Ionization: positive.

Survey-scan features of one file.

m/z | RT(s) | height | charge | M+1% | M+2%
145.964 | 733 | 2.0e1 | - | - | -
166.949 | 733 | 7.1e0 | - | - | -
224.970 | 733 | 5.1e0 | - | - | -
184.987 | 734 | 8.7e1 | - | - | -
112.521 | 734 | 4.2e1 | - | - | -
396.371 | 734 | 1.8e1 | - | - | -
128.947 | 734 | 1.2e1 | - | - | -
113.968 | 734 | 2.8e1 | - | - | -
496.347 | 735 | 6.2e1 | - | - | -
141.964 | 735 | 8.0e1 | - | - | -
102.009 | 735 | 6.2e0 | - | - | -
143.960 | 736 | 3.8e1 | - | - | -
416.290 | 737 | 9.2e0 | - | - | -
128.969 | 737 | 1.4e1 | - | - | -
145.944 | 737 | 1.3e1 | - | - | -
102.032 | 737 | 9.1e0 | - | - | -
119.016 | 737 | 9.1e0 | - | - | -
101.012 | 738 | 1.0e1 | - | - | -
236.949 | 739 | 1.6e1 | - | - | -
110.518 | 740 | 1.4e1 | - | - | -
101.507 | 740 | 9.1e0 | - | - | -
112.528 | 740 | 2.9e1 | - | - | -
156.990 | 741 | 2.0e1 | - | - | -
140.956 | 742 | 2.4e1 | - | - | -
146.982 | 742 | 5.7e0 | - | - | -
124.950 | 742 | 7.1e0 | - | - | -
223.996 | 743 | 7.4e1 | - | - | -
152.969 | 743 | 6.1e0 | - | - | -
109.524 | 743 | 4.1e0 | - | - | -
154.973 | 743 | 5.7e1 | - | - | -
102.036 | 744 | 1.3e1 | - | - | -
109.966 | 744 | 6.1e0 | - | - | -
147.968 | 744 | 6.1e0 | - | - | -
327.250 | 745 | 1.4e1 | - | - | -
108.019 | 745 | 1.2e1 | - | - | -
517.377 | 745 | 1.1e1 | - | - | -
183.964 | 745 | 1.5e1 | - | - | -
124.974 | 745 | 1.0e1 | - | - | -
100.018 | 746 | 1.6e1 | - | - | -
102.518 | 746 | 9.1e0 | - | - | -
